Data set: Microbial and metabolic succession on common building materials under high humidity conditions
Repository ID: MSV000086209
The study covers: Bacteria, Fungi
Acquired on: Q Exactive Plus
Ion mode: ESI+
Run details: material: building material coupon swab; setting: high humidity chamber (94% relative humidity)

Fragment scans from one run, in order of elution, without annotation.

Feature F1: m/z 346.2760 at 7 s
[53.9927, 5]
[72.9180, 6]
[75.0265, 100]
[90.0206, 6]
[93.0369, 34]
[98.9843, 24]
[117.0727, 12]
[253.8783, 8]
[264.7627, 7]
[286.2177, 49]
[304.2288, 70]
[305.2333, 8]

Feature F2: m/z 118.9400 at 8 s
[56.9428, 3]
[72.9376, 18]
[78.9976, 7]
[90.9479, 12]
[91.0545, 100]
[97.0080, 6]
[100.1119, 2]
[102.0132, 11]
[118.9428, 6]

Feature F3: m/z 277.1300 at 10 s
[105.0183, 5]
[114.0914, 7]
[115.0390, 18]
[129.0181, 16]
[133.0495, 12]
[139.0024, 5]
[157.0492, 100]
[158.0526, 6]
[235.8702, 4]
[253.8796, 10]

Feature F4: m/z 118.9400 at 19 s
[59.0496, 2]
[72.9376, 9]
[78.9975, 9]
[79.0549, 2]
[90.9481, 8]
[91.0545, 100]
[97.0078, 3]
[100.1122, 2]
[102.0133, 3]
[118.9431, 4]

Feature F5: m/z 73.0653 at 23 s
[51.4939, 6]
[55.0548, 26]
[56.0501, 10]
[57.0706, 6]
[73.0653, 100]

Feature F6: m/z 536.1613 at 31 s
[50.9005, 5]
[51.0392, 5]
[73.0471, 12]
[108.1491, 7]
[149.0449, 45]
[167.0551, 32]
[196.9523, 8]
[226.2492, 9]
[281.0515, 33]
[299.0607, 100]
[344.9770, 15]
[432.0607, 10]
[471.4727, 8]

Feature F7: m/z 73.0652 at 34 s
[50.2997, 10]
[55.0548, 28]
[73.0652, 100]

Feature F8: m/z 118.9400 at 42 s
[56.9427, 7]
[72.9376, 16]
[78.9973, 3]
[90.9480, 16]
[91.0545, 100]
[92.0578, 3]
[97.0077, 6]
[100.1123, 3]
[102.0131, 7]
[118.9427, 6]

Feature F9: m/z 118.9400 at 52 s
[56.9428, 6]
[72.9376, 21]
[78.9976, 4]
[79.0548, 2]
[90.9480, 17]
[91.0546, 100]
[97.0082, 4]
[100.1122, 2]
[102.0133, 6]
[118.9431, 2]

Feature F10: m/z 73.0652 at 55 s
[55.0550, 37]
[56.0500, 13]
[56.4533, 8]
[58.5898, 10]
[64.1578, 9]
[71.0203, 11]
[73.0653, 100]

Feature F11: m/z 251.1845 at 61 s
[59.0498, 10]
[84.9600, 23]
[101.0597, 3]
[120.0569, 4]
[149.0229, 32]
[158.9273, 23]
[176.9373, 11]
[186.9222, 47]
[194.9418, 5]
[204.9323, 33]
[205.0744, 6]
[210.9501, 3]
[214.9169, 100]
[215.9208, 3]
[222.9408, 10]
[232.9268, 92]
[233.0697, 3]
[233.9265, 3]

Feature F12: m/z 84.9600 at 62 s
[56.9654, 100]
[84.9601, 40]

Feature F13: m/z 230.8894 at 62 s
[56.9652, 10]
[84.9600, 100]
[85.9068, 8]
[105.0334, 11]
[113.9637, 21]
[129.0543, 12]
[145.0171, 22]
[147.0497, 10]
[157.0498, 10]
[163.0275, 41]
[175.0457, 17]
[177.0970, 11]
[189.0434, 18]
[191.0218, 12]
[191.0590, 37]
[203.1116, 82]
[204.1159, 9]
[208.9553, 19]

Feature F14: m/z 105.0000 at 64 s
[56.9654, 9]
[68.9827, 66]
[69.9834, 4]
[84.0151, 4]
[84.9601, 3]
[86.9559, 2]
[86.9930, 100]
[87.9936, 7]
[91.0229, 2]
[95.0494, 4]
[105.0033, 39]

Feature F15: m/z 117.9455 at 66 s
[55.9460, 4]
[56.9428, 2]
[56.9655, 16]
[58.9615, 3]
[58.9984, 6]
[72.9375, 4]
[82.0141, 100]
[83.0145, 6]
[90.9479, 3]
[91.0546, 3]
[99.9353, 7]
[100.0245, 88]
[100.9912, 6]
[101.0251, 5]
[117.9455, 7]

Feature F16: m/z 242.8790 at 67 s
[84.9600, 19]
[160.9907, 3]
[175.0638, 8]
[179.0011, 22]
[182.9624, 5]
[190.9886, 6]
[191.0581, 3]
[193.0738, 2]
[197.0116, 26]
[200.9723, 43]
[201.9731, 19]
[202.9701, 7]
[203.0585, 11]
[215.0229, 10]
[218.9829, 100]
[219.9840, 42]
[220.9808, 17]
[221.0688, 4]

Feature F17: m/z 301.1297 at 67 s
[84.9600, 100]
[102.9705, 8]
[190.9157, 10]
[197.8919, 14]
[198.8893, 56]
[214.9172, 26]
[215.9024, 16]
[216.8998, 90]
[216.9506, 9]
[218.9096, 27]
[232.9274, 26]
[233.1063, 10]
[234.9097, 21]
[236.9205, 23]
[242.8791, 24]
[259.8929, 9]
[260.8896, 45]
[278.9007, 8]

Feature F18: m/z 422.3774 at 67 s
[84.9604, 7]
[158.9274, 4]
[186.9226, 9]
[204.9327, 4]
[214.9171, 100]
[215.9211, 3]
[216.9508, 7]
[218.9096, 6]
[229.8930, 2]
[232.9277, 86]
[234.9246, 2]
[236.9210, 3]
[246.9433, 2]
[250.9390, 23]
[344.8753, 4]
[362.8862, 7]
[376.8553, 2]

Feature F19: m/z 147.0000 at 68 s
[68.9826, 17]
[82.0141, 26]
[83.0147, 22]
[84.9442, 24]
[84.9600, 73]
[86.9930, 34]
[87.9937, 19]
[88.9529, 92]
[100.0244, 23]
[100.9389, 31]
[101.0252, 19]
[110.0087, 71]
[111.0095, 74]
[112.0062, 49]
[128.0190, 91]
[128.9335, 19]
[129.0200, 100]
[130.0163, 61]

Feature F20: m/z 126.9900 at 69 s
[56.9655, 13]
[68.9827, 48]
[72.9376, 4]
[81.0702, 7]
[82.0141, 98]
[84.0153, 3]
[84.9601, 29]
[85.9634, 6]
[86.9930, 100]
[91.0230, 7]
[100.0245, 100]
[100.9912, 4]
[105.0033, 51]
[105.0386, 10]
[109.1011, 4]
[110.0087, 76]
[118.0349, 9]
[119.0017, 3]

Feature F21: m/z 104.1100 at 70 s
[56.9655, 5]
[58.0658, 1]
[60.0814, 14]
[60.9583, 1]
[68.9827, 30]
[75.0102, 1]
[84.0154, 2]
[84.9601, 2]
[85.9637, 1]
[86.9559, 1]
[86.9931, 40]
[91.0232, 1]
[93.0205, 1]
[104.1071, 100]

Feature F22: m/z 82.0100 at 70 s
[56.9654, 12]
[58.9985, 8]
[62.0243, 5]
[71.0296, 100]
[80.0348, 25]

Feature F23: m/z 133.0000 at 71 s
[56.9654, 100]
[68.9827, 4]
[70.0656, 6]
[72.9376, 2]
[74.9380, 2]
[86.9930, 14]
[97.9914, 11]
[105.0033, 9]
[115.9638, 3]
[116.0705, 3]
[132.9979, 4]

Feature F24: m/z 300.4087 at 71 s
[84.9600, 100]
[186.9223, 6]
[196.8905, 53]
[197.8927, 10]
[198.8894, 10]
[212.8852, 11]
[214.8998, 70]
[214.9183, 28]
[215.9032, 12]
[216.9008, 15]
[218.9104, 19]
[232.9304, 23]
[236.9205, 14]
[240.8806, 22]
[258.8905, 40]
[259.8929, 11]
[260.8913, 10]
[276.9014, 6]

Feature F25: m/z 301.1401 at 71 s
[84.9599, 100]
[186.9225, 13]
[198.8887, 43]
[214.8839, 7]
[214.9171, 48]
[214.9710, 7]
[215.0958, 6]
[215.9034, 13]
[216.8997, 65]
[218.9093, 30]
[232.9273, 43]
[233.1061, 15]
[234.9107, 13]
[236.9216, 20]
[242.8784, 21]
[250.9382, 15]
[260.8892, 35]
[301.1388, 26]

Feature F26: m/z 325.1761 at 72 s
[84.9601, 65]
[198.8900, 26]
[207.0317, 42]
[214.9172, 77]
[216.9005, 35]
[216.9506, 12]
[225.0436, 36]
[232.9272, 58]
[232.9631, 50]
[233.0127, 10]
[233.1053, 10]
[250.9404, 12]
[251.0220, 100]
[256.8951, 10]
[260.8904, 12]
[260.9592, 32]
[269.0330, 62]
[307.0481, 48]

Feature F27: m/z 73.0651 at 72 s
[55.0549, 6]
[56.9654, 100]
[73.0653, 9]

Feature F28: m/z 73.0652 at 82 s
[52.7333, 11]
[53.1609, 9]
[55.0548, 24]
[56.0501, 18]
[56.9654, 89]
[60.2593, 9]
[62.5568, 8]
[73.0653, 100]

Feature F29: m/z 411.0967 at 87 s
[129.8903, 5]
[143.0186, 10]
[155.0187, 9]
[167.0188, 7]
[185.0294, 10]
[187.7738, 6]
[189.0235, 6]
[227.0402, 25]
[231.0348, 10]
[235.0667, 6]
[245.0502, 100]
[246.0525, 18]
[249.0434, 7]
[258.9199, 6]
[263.0617, 6]
[270.9194, 6]
[291.0553, 20]
[354.4237, 6]

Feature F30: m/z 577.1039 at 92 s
[72.9166, 5]
[78.9161, 5]
[110.0193, 5]
[125.9231, 5]
[130.8328, 5]
[174.9690, 11]
[186.9686, 9]
[198.9684, 24]
[216.9786, 12]
[275.9920, 21]
[276.9998, 100]
[337.0212, 8]
[510.3768, 7]

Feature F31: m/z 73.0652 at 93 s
[50.1566, 5]
[54.9740, 6]
[55.0549, 43]
[56.0501, 9]
[56.9654, 8]
[73.0653, 100]

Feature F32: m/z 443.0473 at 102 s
[57.9386, 3]
[64.0080, 3]
[85.0291, 3]
[97.0296, 3]
[108.9055, 3]
[148.8098, 3]
[158.9750, 4]
[174.9684, 36]
[186.9688, 41]
[198.9687, 72]
[210.9694, 7]
[216.9790, 34]
[234.9897, 19]
[266.8546, 3]
[276.9998, 100]
[278.0020, 5]
[288.9992, 4]
[291.6776, 4]

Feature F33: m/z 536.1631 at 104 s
[56.0452, 6]
[73.0473, 15]
[110.9602, 7]
[149.0455, 31]
[167.0556, 18]
[205.9156, 8]
[281.0499, 53]
[299.0605, 100]
[300.0613, 11]
[344.9753, 10]
[415.0343, 9]

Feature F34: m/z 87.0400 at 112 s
[56.9655, 20]
[59.0497, 36]
[60.0812, 9]
[70.0657, 100]

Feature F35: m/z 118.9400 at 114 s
[56.9654, 3]
[57.0705, 2]
[72.9376, 14]
[90.9481, 6]
[91.0546, 100]
[92.0578, 2]
[100.1122, 3]
[118.9429, 4]

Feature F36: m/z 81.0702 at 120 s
[79.0547, 72]
[81.0703, 100]

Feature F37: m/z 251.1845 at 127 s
[59.0498, 26]
[72.9180, 2]
[73.0652, 2]
[90.0223, 2]
[98.9844, 12]
[101.0593, 3]
[116.9636, 2]
[120.0569, 18]
[149.0228, 100]
[173.8475, 2]
[177.0536, 5]
[183.0079, 3]
[194.9401, 5]
[207.8757, 3]
[219.0687, 3]
[224.9271, 3]

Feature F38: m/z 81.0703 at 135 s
[53.0393, 5]
[79.0548, 86]
[81.0703, 100]

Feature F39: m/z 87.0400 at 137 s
[56.9654, 15]
[59.0497, 27]
[70.0657, 100]

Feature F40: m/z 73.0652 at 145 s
[55.0548, 33]
[56.0502, 18]
[57.0341, 9]
[61.1288, 7]
[67.9077, 7]
[68.0516, 7]
[73.0654, 100]

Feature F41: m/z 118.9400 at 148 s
[56.9429, 2]
[57.0704, 2]
[72.9376, 18]
[78.9976, 3]
[90.9480, 10]
[91.0545, 100]
[97.0080, 2]
[102.0132, 3]
[118.9430, 5]

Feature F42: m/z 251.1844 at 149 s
[51.0431, 2]
[59.0497, 32]
[88.0761, 4]
[98.9844, 6]
[101.0596, 6]
[120.0569, 24]
[126.9668, 3]
[149.0228, 100]
[150.0263, 4]
[160.9853, 4]
[177.0541, 5]
[188.9522, 3]

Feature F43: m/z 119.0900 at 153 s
[56.9429, 4]
[72.9375, 14]
[78.9975, 8]
[90.9479, 8]
[91.0544, 100]
[97.0080, 5]
[102.0133, 7]

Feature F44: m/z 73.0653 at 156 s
[52.7221, 7]
[55.0548, 40]
[55.9462, 7]
[56.0502, 12]
[60.2634, 8]
[68.0022, 7]
[73.0654, 100]

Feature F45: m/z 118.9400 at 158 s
[56.9429, 3]
[72.9376, 13]
[78.9973, 2]
[90.9481, 10]
[91.0545, 100]
[92.0578, 3]
[100.1122, 3]
[102.0134, 3]
[118.9429, 3]

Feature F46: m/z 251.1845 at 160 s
[59.0498, 38]
[73.0654, 2]
[78.9625, 2]
[95.0859, 3]
[98.9844, 4]
[101.0598, 5]
[105.0349, 2]
[107.0861, 2]
[109.1017, 2]
[120.0571, 16]
[125.0961, 5]
[149.0229, 100]
[150.0264, 6]
[162.0991, 5]
[177.0544, 4]
[194.9412, 10]
[221.7793, 2]

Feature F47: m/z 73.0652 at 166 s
[50.6374, 9]
[55.0549, 18]
[64.7026, 10]
[73.0653, 100]

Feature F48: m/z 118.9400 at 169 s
[56.9429, 5]
[72.9377, 15]
[78.9975, 5]
[90.9481, 12]
[91.0546, 100]
[92.0581, 3]
[97.0081, 3]
[100.1123, 2]
[102.0134, 6]
[118.9429, 3]

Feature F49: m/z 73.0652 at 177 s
[55.0549, 30]
[68.6147, 10]
[73.0652, 100]

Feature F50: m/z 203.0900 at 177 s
[118.9788, 53]
[129.0180, 44]
[133.0492, 49]
[157.0490, 100]
[162.9687, 46]

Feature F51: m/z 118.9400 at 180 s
[56.9429, 4]
[57.0704, 3]
[72.9376, 20]
[78.9973, 4]
[83.0438, 2]
[90.9480, 15]
[91.0545, 100]
[97.0080, 2]
[101.0602, 2]
[102.0134, 4]
[118.9431, 4]

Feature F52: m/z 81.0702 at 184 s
[65.0393, 5]
[72.9172, 4]
[79.0546, 70]
[81.0702, 100]

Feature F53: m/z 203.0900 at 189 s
[115.0389, 46]
[116.9633, 41]
[118.9789, 50]
[131.9502, 63]
[133.0491, 53]
[157.0495, 89]
[162.9687, 100]
[175.0317, 84]

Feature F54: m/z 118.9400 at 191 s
[56.9429, 5]
[72.9376, 22]
[78.9976, 3]
[90.9479, 21]
[91.0544, 100]
[97.0075, 2]
[100.1125, 2]
[118.9430, 4]

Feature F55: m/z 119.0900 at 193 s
[56.9429, 4]
[72.9376, 18]
[78.9975, 2]
[90.9480, 14]
[91.0545, 100]
[92.0578, 5]
[97.0081, 2]
[102.0131, 3]

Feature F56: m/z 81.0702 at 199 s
[58.9137, 5]
[79.0547, 75]
[81.0702, 100]

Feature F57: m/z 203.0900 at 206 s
[115.0386, 43]
[116.9634, 53]
[118.9789, 58]
[129.0180, 59]
[131.9501, 70]
[133.0492, 69]
[134.9732, 43]
[157.0491, 100]
[162.9683, 92]
[175.0318, 100]
[176.0352, 48]

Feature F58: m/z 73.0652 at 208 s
[53.0028, 6]
[54.0937, 6]
[55.0549, 17]
[56.0501, 10]
[73.0652, 100]

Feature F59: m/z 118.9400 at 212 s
[56.9427, 3]
[72.9377, 17]
[78.9974, 7]
[90.9481, 9]
[91.0545, 100]
[92.0579, 3]
[97.0077, 2]
[100.1123, 3]
[102.0132, 6]
[118.9427, 3]

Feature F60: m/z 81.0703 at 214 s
[79.0547, 66]
[81.0704, 100]

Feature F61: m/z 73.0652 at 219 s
[51.6122, 5]
[52.3165, 5]
[53.1160, 5]
[53.4179, 5]
[55.0549, 39]
[56.0499, 6]
[60.3192, 5]
[63.3306, 5]
[70.9687, 5]
[73.0653, 100]

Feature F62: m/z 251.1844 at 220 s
[58.9413, 3]
[59.0498, 36]
[80.0278, 3]
[98.9846, 4]
[101.0599, 5]
[120.0572, 23]
[149.0230, 100]
[150.0271, 4]
[152.0467, 4]
[177.0547, 5]
[233.1898, 4]

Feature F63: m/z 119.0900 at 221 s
[56.9429, 3]
[72.9376, 10]
[78.9975, 4]
[90.9480, 11]
[91.0545, 100]
[92.0577, 2]
[97.0079, 2]
[102.0134, 8]

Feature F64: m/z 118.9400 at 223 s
[56.9430, 3]
[72.9194, 2]
[72.9377, 14]
[75.0268, 2]
[78.9979, 3]
[90.0240, 2]
[90.9481, 15]
[91.0545, 100]
[97.0081, 2]
[100.1124, 2]
[113.9362, 3]
[118.9430, 4]

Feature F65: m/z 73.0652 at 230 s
[55.0548, 34]
[55.2912, 7]
[56.0501, 11]
[58.6833, 7]
[63.5070, 7]
[73.0652, 100]

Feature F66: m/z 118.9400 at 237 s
[56.9427, 9]
[57.0706, 2]
[72.9376, 22]
[78.9976, 3]
[90.9481, 16]
[91.0545, 100]
[92.0578, 4]
[100.1120, 3]
[102.0130, 3]
[118.9428, 4]

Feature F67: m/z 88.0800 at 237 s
[56.9655, 7]
[61.0289, 100]
[70.0656, 46]
[72.0448, 43]

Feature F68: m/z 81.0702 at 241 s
[68.8813, 5]
[79.0547, 75]
[81.0702, 100]

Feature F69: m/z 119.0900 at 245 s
[56.9428, 8]
[72.9377, 20]
[78.9974, 5]
[90.9481, 18]
[91.0546, 100]
[92.0580, 2]
[97.0078, 2]
[102.0133, 3]

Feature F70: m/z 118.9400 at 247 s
[56.9428, 8]
[72.9378, 18]
[77.0231, 2]
[78.9975, 3]
[80.0579, 2]
[90.9480, 13]
[91.0545, 100]
[92.0578, 3]
[97.0079, 4]
[100.1124, 4]
[102.0134, 3]
[118.9427, 8]

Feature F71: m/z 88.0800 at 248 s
[56.9654, 4]
[61.0290, 40]
[70.0656, 20]
[72.0447, 14]
[88.0761, 100]

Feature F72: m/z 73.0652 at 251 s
[55.0549, 20]
[66.0401, 14]
[66.0438, 13]
[66.2111, 14]
[73.0653, 100]

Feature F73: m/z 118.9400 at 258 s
[56.9427, 10]
[57.0705, 2]
[72.9377, 23]
[77.0234, 2]
[78.9976, 2]
[90.9479, 14]
[91.0544, 100]
[92.0583, 2]
[100.1120, 3]
[102.0131, 4]
[118.9426, 4]

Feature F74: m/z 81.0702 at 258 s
[64.0835, 5]
[69.0332, 5]
[72.9147, 5]
[79.0546, 74]
[81.0703, 100]
